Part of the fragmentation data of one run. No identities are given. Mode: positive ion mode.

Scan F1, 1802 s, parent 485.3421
	91.048; 22
	93.064; 9
	103.052; 16
	104.058; 8
	105.068; 17
	107.048; 10
	119.079; 13
	121.064; 84
	122.069; 8
	133.086; 79
	147.081; 8
	165.092; 12
	291.230; 100
	292.236; 25
	315.178; 12
	335.261; 9
	359.206; 90
	360.211; 18

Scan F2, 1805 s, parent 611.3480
	277.105; 1
	328.189; 3
	328.692; 1
	350.203; 2
	372.218; 1
	567.319; 29
	568.322; 7
	569.331; 1
	609.384; 4
	611.356; 100

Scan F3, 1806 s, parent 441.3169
	91.047; 13
	93.065; 14
	103.049; 18
	105.064; 11
	117.063; 7
	121.063; 82
	122.064; 6
	133.086; 55
	165.091; 9
	271.149; 7
	284.163; 8
	291.229; 50
	292.235; 11
	315.180; 100
	316.176; 9
	425.330; 8
	439.281; 9
	439.396; 10

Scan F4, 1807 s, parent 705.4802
	105.066; 7
	121.063; 20
	133.086; 28
	273.216; 6
	291.230; 41
	292.228; 10
	317.240; 8
	335.258; 19
	336.263; 9
	579.337; 15
	639.408; 100
	640.411; 33
	641.409; 6
	656.377; 22
	657.381; 11
	702.408; 18
	703.409; 12
	705.478; 66

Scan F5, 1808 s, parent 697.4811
	101.068; 7
	128.079; 4
	129.064; 7
	130.047; 12
	186.115; 5
	256.261; 7
	296.157; 5
	297.145; 13
	313.186; 38
	314.173; 44
	315.176; 8
	331.198; 100
	332.201; 18
	367.294; 23
	368.298; 5
	495.353; 13
	496.358; 4
	655.371; 6

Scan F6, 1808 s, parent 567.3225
	277.140; 1
	279.096; 1
	368.214; 2
	368.719; 1
	514.229; 1
	523.294; 16
	524.297; 4
	564.348; 1
	564.595; 1
	565.364; 13
	567.328; 100

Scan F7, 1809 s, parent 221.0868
	102.094; 26
	104.958; 23
	111.067; 25
	112.012; 30
	113.031; 100
	115.049; 24
	119.056; 25
	120.050; 19
	121.057; 29
	126.034; 54
	132.063; 49
	144.065; 8
	149.031; 44
	218.010; 6
	218.156; 9

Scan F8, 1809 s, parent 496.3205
	144.045; 4
	147.090; 6
	253.145; 6
	306.177; 7
	331.221; 5
	331.681; 5
	340.191; 9
	359.709; 6
	360.230; 5
	368.218; 100
	368.724; 32
	369.231; 6
	377.223; 4
	388.727; 4
	389.240; 4
	464.273; 4
	493.414; 12
	494.424; 22

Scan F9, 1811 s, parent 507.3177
	111.040; 9
	112.047; 9
	120.042; 100
	121.048; 9
	127.034; 13
	155.068; 15
	171.063; 12
	284.165; 18
	421.219; 35

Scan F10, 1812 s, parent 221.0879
	97.012; 33
	106.056; 31
	106.960; 15
	113.023; 100
	115.090; 10
	116.052; 28
	116.989; 20
	117.065; 3
	119.077; 26
	120.047; 39
	121.017; 14
	123.079; 28
	130.072; 10
	134.091; 23
	144.074; 21
	147.142; 7
	191.098; 25
	205.028; 26

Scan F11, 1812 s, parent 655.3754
	331.223; 1
	345.236; 2
	375.248; 1
	611.344; 7
	612.347; 2
	652.403; 1
	653.423; 23
	655.382; 100

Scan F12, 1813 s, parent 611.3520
	537.299; 1
	567.320; 6
	568.326; 2
	608.388; 1
	609.396; 32
	611.359; 100

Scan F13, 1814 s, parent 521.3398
	120.047; 1
	311.258; 1
	479.266; 1
	518.351; 1
	519.329; 14
	521.343; 100

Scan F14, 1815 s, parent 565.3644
	125.054; 1
	371.168; 1
	493.281; 1
	523.293; 2
	562.379; 1
	563.357; 12
	565.369; 100

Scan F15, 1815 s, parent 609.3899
	271.150; 1
	345.187; 1
	355.257; 1
	537.301; 1
	567.322; 2
	606.404; 1
	607.381; 12
	609.396; 100

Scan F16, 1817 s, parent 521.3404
	518.371; 1
	519.330; 7
	521.345; 100

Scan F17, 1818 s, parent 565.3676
	111.040; 1
	125.055; 1
	127.034; 1
	136.037; 1
	265.082; 1
	425.217; 1
	465.244; 1
	562.403; 1
	563.353; 3
	565.371; 100

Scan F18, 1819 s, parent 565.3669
	111.041; 2
	127.036; 1
	136.039; 1
	265.081; 1
	425.212; 1
	465.242; 1
	479.260; 1
	562.395; 1
	563.361; 1
	565.372; 100

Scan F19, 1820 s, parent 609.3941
	111.041; 1
	155.069; 1
	331.175; 1
	347.166; 1
	469.237; 1
	509.274; 1
	523.285; 1
	607.390; 1
	609.398; 100

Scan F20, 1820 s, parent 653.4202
	111.041; 1
	127.035; 1
	287.143; 1
	375.202; 1
	553.301; 1
	567.312; 2
	650.450; 1
	651.420; 1
	653.423; 100

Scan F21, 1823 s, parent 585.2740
	121.060; 2
	133.086; 1
	186.023; 1
	243.077; 4
	277.146; 1
	287.064; 31
	288.066; 4
	291.226; 1
	305.245; 1
	321.202; 9
	322.201; 2
	422.249; 17
	423.255; 4
	537.308; 15
	538.315; 5
	582.351; 12
	583.358; 12
	585.280; 100

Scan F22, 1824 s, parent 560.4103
	108.046; 8
	121.065; 17
	123.115; 11
	133.086; 13
	136.038; 97
	154.050; 11
	164.040; 6
	265.081; 100
	291.233; 29
	305.247; 11
	335.253; 10
	399.237; 12
	403.231; 26
	404.231; 8
	486.424; 6
	525.376; 10
	543.388; 58
	544.388; 19

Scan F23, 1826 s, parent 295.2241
	91.044; 41
	95.079; 100
	105.066; 89
	107.086; 47
	110.988; 52
	111.075; 81
	117.075; 59
	120.091; 77
	135.884; 41
	143.999; 49
	183.034; 51
	195.165; 51
	211.135; 63
	249.114; 47
	265.065; 91
	266.129; 51
	280.141; 54
	290.971; 58

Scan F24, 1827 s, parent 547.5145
	95.081; 2
	110.060; 2
	123.115; 10
	291.225; 1
	403.241; 1
	408.380; 1
	428.424; 1
	446.441; 1
	456.420; 1
	474.427; 3
	475.436; 1
	529.367; 1
	545.386; 2
	545.488; 2
	547.519; 100

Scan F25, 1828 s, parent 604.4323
	121.063; 13
	131.069; 4
	133.084; 15
	135.086; 4
	261.218; 5
	305.245; 22
	306.252; 6
	331.261; 5
	349.272; 11
	359.209; 4
	403.237; 5
	447.256; 34
	448.263; 8
	543.390; 5
	587.416; 100
	588.418; 37
	589.421; 8
	604.439; 81

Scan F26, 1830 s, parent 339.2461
	93.066; 4
	96.082; 2
	100.985; 2
	109.095; 2
	110.104; 2
	111.128; 2
	120.049; 2
	121.064; 2
	123.920; 2
	125.126; 3
	130.161; 4
	145.031; 3
	170.096; 2
	280.256; 7
	308.973; 3
	322.269; 18
	337.242; 8
	339.250; 100

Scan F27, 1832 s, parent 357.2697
	91.048; 5
	285.167; 2
	313.123; 2
	327.197; 13
	328.209; 2
	331.114; 2
	345.208; 5
	355.280; 82
	357.273; 100

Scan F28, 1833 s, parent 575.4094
	110.059; 1
	121.061; 1
	123.121; 1
	125.051; 1
	136.034; 1
	279.098; 4
	291.227; 1
	335.246; 1
	355.196; 1
	369.223; 1
	371.162; 1
	433.250; 1
	558.398; 1
	572.384; 1
	572.523; 1
	573.366; 2
	573.535; 7
	575.411; 100

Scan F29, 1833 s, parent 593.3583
	111.040; 2
	127.031; 1
	311.257; 1
	329.167; 1
	345.156; 1
	414.305; 1
	453.354; 6
	454.363; 2
	507.256; 4
	508.264; 1
	509.267; 2
	525.342; 1
	547.355; 2
	576.372; 1
	590.387; 2
	590.888; 1
	591.391; 7
	593.365; 100

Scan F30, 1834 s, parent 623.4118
	125.053; 1
	139.076; 1
	155.063; 1
	271.147; 1
	345.236; 2
	346.237; 1
	359.197; 1
	375.200; 1
	497.274; 1
	537.310; 1
	551.326; 1
	581.339; 1
	620.435; 5
	620.919; 1
	621.407; 7
	621.905; 1
	623.412; 100

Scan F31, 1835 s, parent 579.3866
	125.055; 1
	139.071; 1
	155.066; 1
	315.172; 1
	371.165; 2
	493.282; 1
	507.286; 1
	537.314; 1
	576.420; 3
	577.381; 6
	579.385; 100

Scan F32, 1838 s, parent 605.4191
	111.042; 1
	121.062; 1
	133.085; 2
	297.237; 1
	305.246; 2
	331.176; 1
	349.270; 1
	447.261; 2
	448.261; 1
	509.275; 6
	587.415; 7
	588.418; 3
	589.420; 1
	603.383; 1
	605.424; 100

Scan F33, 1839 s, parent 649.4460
	111.043; 1
	121.063; 1
	127.036; 1
	133.084; 2
	287.147; 1
	305.246; 2
	349.269; 1
	375.206; 1
	391.193; 1
	491.285; 2
	513.270; 1
	553.298; 8
	567.306; 1
	631.440; 9
	632.443; 3
	633.451; 1
	647.445; 1
	649.450; 100

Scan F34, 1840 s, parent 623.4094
	125.056; 1
	155.067; 1
	271.152; 1
	287.142; 1
	359.207; 1
	375.200; 1
	497.272; 1
	537.303; 2
	538.308; 1
	551.318; 1
	620.435; 1
	621.399; 5
	623.414; 100

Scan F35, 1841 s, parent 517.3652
	305.238; 1
	347.251; 1
	359.207; 1
	499.356; 1
	515.334; 1
	517.371; 100

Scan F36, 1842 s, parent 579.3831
	125.054; 3
	139.073; 1
	155.070; 1
	315.180; 1
	331.171; 1
	453.241; 1
	493.278; 2
	576.406; 1
	577.373; 2
	579.388; 100

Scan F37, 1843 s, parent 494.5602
	270.315; 3
	271.317; 1
	298.346; 1
	491.330; 2
	492.337; 18
	494.566; 100

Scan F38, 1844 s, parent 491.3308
	125.054; 1
	270.312; 1
	447.247; 1
	488.365; 1
	489.324; 7
	491.334; 100

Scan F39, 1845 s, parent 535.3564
	125.054; 1
	449.248; 2
	532.392; 1
	533.347; 3
	535.362; 100

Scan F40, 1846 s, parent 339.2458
	95.078; 1
	135.124; 1
	268.181; 1
	280.257; 1
	281.265; 1
	305.234; 1
	322.258; 1
	337.242; 2
	339.250; 100

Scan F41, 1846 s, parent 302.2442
	91.045; 3
	96.072; 3
	97.092; 3
	100.982; 3
	110.073; 4
	116.071; 5
	124.103; 3
	125.104; 2
	133.099; 3
	136.050; 2
	204.093; 4
	255.011; 3
	271.037; 3
	278.183; 4
	282.978; 4
	291.155; 3
	300.213; 5
	302.245; 100

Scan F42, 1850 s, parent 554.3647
	105.070; 1
	121.064; 1
	133.084; 1
	277.148; 1
	291.232; 2
	295.162; 2
	331.199; 1
	355.211; 3
	371.242; 2
	385.261; 2
	389.247; 1
	507.298; 15
	508.298; 7
	509.299; 1
	551.341; 28
	551.864; 1
	552.340; 27
	554.370; 100

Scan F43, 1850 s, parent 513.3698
	91.051; 8
	103.052; 5
	105.068; 12
	107.059; 5
	119.078; 8
	121.062; 14
	131.080; 7
	133.087; 11
	247.205; 5
	291.227; 100
	292.233; 14
	311.192; 10
	331.260; 6
	357.275; 5
	510.330; 5
	510.580; 23
	511.327; 23
	511.512; 8

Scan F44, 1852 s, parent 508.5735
	270.308; 1
	284.329; 2
	298.351; 2
	309.174; 1
	318.162; 2
	371.157; 2
	401.162; 1
	443.153; 1
	461.165; 1
	463.268; 1
	479.183; 1
	481.280; 3
	482.290; 1
	505.830; 1
	506.317; 8
	506.471; 3
	506.818; 2
	508.580; 100

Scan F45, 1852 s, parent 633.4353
	293.174; 1
	301.146; 1
	357.210; 1
	371.163; 1
	499.346; 1
	587.419; 1
	615.434; 1
	617.393; 1
	630.438; 3
	631.418; 4
	633.436; 100

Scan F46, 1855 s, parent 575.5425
	121.072; 3
	123.115; 12
	125.056; 7
	269.173; 2
	291.230; 6
	315.178; 3
	335.259; 4
	355.211; 8
	356.218; 2
	481.348; 4
	482.351; 2
	493.274; 15
	502.457; 3
	557.407; 6
	558.406; 3
	573.372; 3
	573.538; 3
	575.547; 100

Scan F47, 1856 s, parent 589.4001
	123.109; 46
	291.238; 38
	333.174; 50
	417.258; 37
	547.347; 36
	554.358; 55
	571.427; 35
	586.341; 41
	586.487; 29
	586.861; 35
	587.361; 98
	587.536; 100

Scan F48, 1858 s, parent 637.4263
	125.055; 1
	285.166; 1
	373.219; 1
	389.218; 1
	511.288; 1
	537.301; 1
	551.318; 1
	595.358; 1
	634.421; 2
	634.918; 1
	635.414; 6
	637.429; 100

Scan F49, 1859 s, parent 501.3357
	91.050; 7
	273.170; 22
	288.121; 7
	289.149; 13
	291.227; 10
	303.132; 7
	333.182; 34
	333.683; 11
	366.291; 7
	371.155; 8
	447.189; 100
	448.194; 33
	498.365; 10
	498.511; 11
	498.826; 8
	499.127; 15
	499.344; 89
	499.492; 23

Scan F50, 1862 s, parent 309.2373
	91.042; 1
	95.086; 1
	97.100; 1
	101.004; 2
	105.076; 1
	106.077; 1
	109.105; 1
	118.033; 1
	121.020; 2
	135.048; 5
	150.048; 1
	161.099; 2
	196.147; 1
	261.214; 1
	264.964; 1
	275.165; 1
	307.181; 4
	309.238; 100

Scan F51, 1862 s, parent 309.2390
	93.027; 1
	95.083; 1
	100.998; 4
	105.022; 2
	109.099; 1
	120.088; 1
	130.058; 1
	133.098; 1
	135.039; 3
	136.971; 3
	150.029; 1
	161.102; 2
	263.243; 1
	266.984; 1
	285.212; 1
	298.131; 1
	307.178; 7
	309.242; 100

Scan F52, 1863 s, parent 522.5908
	268.297; 11
	270.315; 76
	271.317; 15
	296.330; 11
	298.346; 100
	299.350; 20
	347.248; 41
	348.247; 11

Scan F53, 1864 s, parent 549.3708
	355.219; 1
	371.250; 1
	385.262; 1
	546.390; 2
	546.582; 1
	546.849; 1
	547.363; 5
	549.376; 100

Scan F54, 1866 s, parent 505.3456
	330.251; 1
	445.267; 1
	447.189; 4
	448.191; 1
	459.296; 1
	475.279; 3
	476.293; 1
	477.296; 2
	478.297; 1
	502.376; 2
	503.351; 6
	505.349; 100

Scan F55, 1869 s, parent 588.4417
	119.080; 15
	121.064; 33
	133.084; 16
	135.082; 14
	291.229; 100
	292.232; 22
	293.176; 18
	311.184; 98
	312.186; 21
	331.262; 37
	349.276; 13
	355.213; 16
	437.323; 44
	438.321; 14
	495.367; 18
	571.418; 74
	572.423; 32
	588.436; 61

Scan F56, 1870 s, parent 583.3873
	311.192; 1
	329.178; 1
	371.169; 1
	373.213; 1
	375.313; 2
	376.317; 1
	389.269; 1
	395.363; 1
	447.293; 1
	503.355; 1
	528.257; 1
	553.405; 2
	554.407; 1
	580.391; 14
	580.617; 1
	581.390; 9
	581.868; 1
	583.390; 100

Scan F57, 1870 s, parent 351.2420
	95.081; 7
	97.100; 8
	105.064; 9
	107.074; 5
	109.097; 27
	111.118; 5
	121.101; 16
	123.116; 10
	271.154; 6
	273.186; 9
	279.192; 9
	294.224; 25
	303.139; 5
	305.245; 39
	307.206; 10
	318.225; 4
	349.193; 100
	349.709; 38

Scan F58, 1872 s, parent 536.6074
	278.239; 1
	284.327; 4
	298.344; 6
	299.346; 1
	375.321; 1
	449.251; 1
	505.301; 1
	533.403; 1
	534.228; 1
	534.588; 5
	534.893; 1
	534.956; 1
	535.087; 1
	536.612; 100

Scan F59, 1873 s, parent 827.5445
	331.215; 1
	338.225; 1
	375.312; 1
	406.292; 1
	465.329; 1
	475.769; 1
	476.296; 1
	563.350; 1
	573.312; 1
	692.528; 1
	693.467; 1
	695.464; 2
	756.448; 1
	775.609; 1
	785.454; 1
	807.544; 1
	808.525; 1
	827.547; 100

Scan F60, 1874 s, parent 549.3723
	97.023; 1
	125.055; 1
	139.071; 1
	140.077; 1
	155.067; 1
	301.164; 1
	463.264; 3
	464.268; 1
	547.361; 2
	549.377; 100

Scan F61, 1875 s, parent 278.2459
	88.944; 17
	93.057; 14
	98.976; 12
	107.084; 16
	108.072; 17
	109.099; 16
	111.048; 11
	121.025; 96
	136.074; 13
	143.074; 16
	149.022; 100
	150.023; 11
	154.983; 11
	157.099; 15
	159.098; 15
	163.084; 12
	184.116; 14
	250.947; 16

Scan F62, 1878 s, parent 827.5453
	103.076; 1
	321.139; 1
	371.158; 1
	373.230; 1
	405.326; 1
	423.301; 1
	443.340; 1
	475.300; 1
	535.308; 1
	563.328; 1
	655.444; 1
	695.464; 1
	741.422; 1
	742.431; 2
	827.547; 100

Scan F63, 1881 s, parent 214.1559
	95.062; 16
	96.087; 84
	98.033; 22
	105.066; 37
	107.086; 31
	111.078; 26
	115.050; 100
	117.064; 35
	120.044; 51
	120.925; 23
	122.936; 43
	124.075; 15
	131.054; 14
	137.078; 29
	153.062; 22
	154.981; 24
	170.964; 35
	211.038; 23

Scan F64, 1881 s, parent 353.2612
	93.062; 2
	95.082; 2
	100.074; 2
	109.091; 4
	111.109; 2
	121.071; 1
	127.107; 1
	277.165; 2
	277.226; 2
	301.289; 1
	305.234; 2
	319.296; 4
	321.194; 2
	325.182; 1
	326.206; 2
	336.326; 3
	351.257; 8
	353.265; 100

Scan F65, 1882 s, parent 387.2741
	106.058; 22
	117.057; 21
	118.060; 44
	130.061; 28
	131.071; 38
	132.077; 49
	144.077; 34
	145.083; 20
	157.088; 33
	158.094; 100
	159.100; 30
	171.105; 46
	172.111; 45
	184.117; 60
	214.163; 51
	309.272; 22
	385.274; 62
	387.272; 66

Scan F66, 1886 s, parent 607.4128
	139.072; 1
	155.068; 1
	409.332; 1
	507.300; 1
	521.306; 1
	565.335; 1
	604.426; 1
	604.889; 1
	605.399; 3
	607.417; 100

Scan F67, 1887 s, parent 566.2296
	112.075; 4
	116.051; 14
	271.124; 7
	303.096; 14
	304.105; 7
	329.166; 13
	341.207; 100
	342.210; 20
	343.199; 9
	362.148; 8
	381.238; 16
	399.249; 53
	400.253; 13
	401.250; 4
	521.312; 8
	563.387; 41
	564.392; 29
	564.633; 13

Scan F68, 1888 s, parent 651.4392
	139.071; 1
	155.067; 1
	299.178; 1
	315.172; 1
	371.163; 1
	387.233; 1
	403.224; 1
	525.301; 1
	551.313; 1
	565.327; 3
	566.334; 1
	649.421; 2
	651.439; 100

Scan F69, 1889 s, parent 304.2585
	51.021; 1
	110.063; 2
	139.038; 1
	156.074; 1
	158.928; 1
	171.110; 1
	196.049; 1
	255.921; 1
	260.207; 1
	275.147; 1
	278.183; 2
	281.036; 1
	285.143; 1
	286.218; 1
	290.177; 1
	302.142; 2
	304.261; 100

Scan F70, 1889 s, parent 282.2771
	91.047; 20
	93.064; 23
	95.081; 97
	97.089; 85
	100.073; 74
	106.069; 16
	107.085; 50
	109.101; 60
	111.096; 43
	114.092; 100
	121.097; 54
	123.116; 26
	125.105; 22
	128.106; 47
	134.093; 32
	135.114; 79
	139.111; 15
	265.253; 55

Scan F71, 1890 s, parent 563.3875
	100.070; 1
	107.085; 2
	109.098; 2
	114.091; 2
	116.049; 2
	121.098; 1
	265.251; 5
	266.257; 1
	282.278; 56
	283.281; 11
	284.288; 1
	303.096; 2
	341.207; 9
	381.237; 2
	399.248; 6
	560.410; 3
	561.383; 5
	563.390; 100

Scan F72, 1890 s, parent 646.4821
	291.233; 12
	304.260; 9
	311.184; 25
	320.223; 14
	331.254; 9
	338.233; 45
	339.238; 11
	356.239; 8
	364.281; 9
	365.281; 10
	366.231; 100
	367.239; 20
	384.245; 10
	437.322; 17
	495.361; 11
	629.461; 17
	630.462; 8
	646.475; 37

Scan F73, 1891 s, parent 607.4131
	139.073; 2
	140.080; 1
	155.067; 1
	271.149; 1
	329.180; 1
	359.199; 1
	507.296; 1
	521.307; 2
	522.308; 1
	605.406; 2
	607.417; 100

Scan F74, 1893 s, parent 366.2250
	95.076; 16
	107.080; 24
	109.093; 17
	110.071; 15
	121.090; 15
	281.177; 24
	287.185; 15
	317.198; 16
	319.150; 24
	320.219; 33
	321.131; 21
	336.232; 19
	337.195; 14
	338.239; 100
	339.237; 22
	351.309; 55
	356.250; 29
	364.284; 89

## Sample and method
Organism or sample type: Streptomyces
Mass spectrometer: GCT
Setting: marine sponge-associated
Material: bacterial culture isolated from marine sponge
Title: Streptomyces from around Sabang island
Accession: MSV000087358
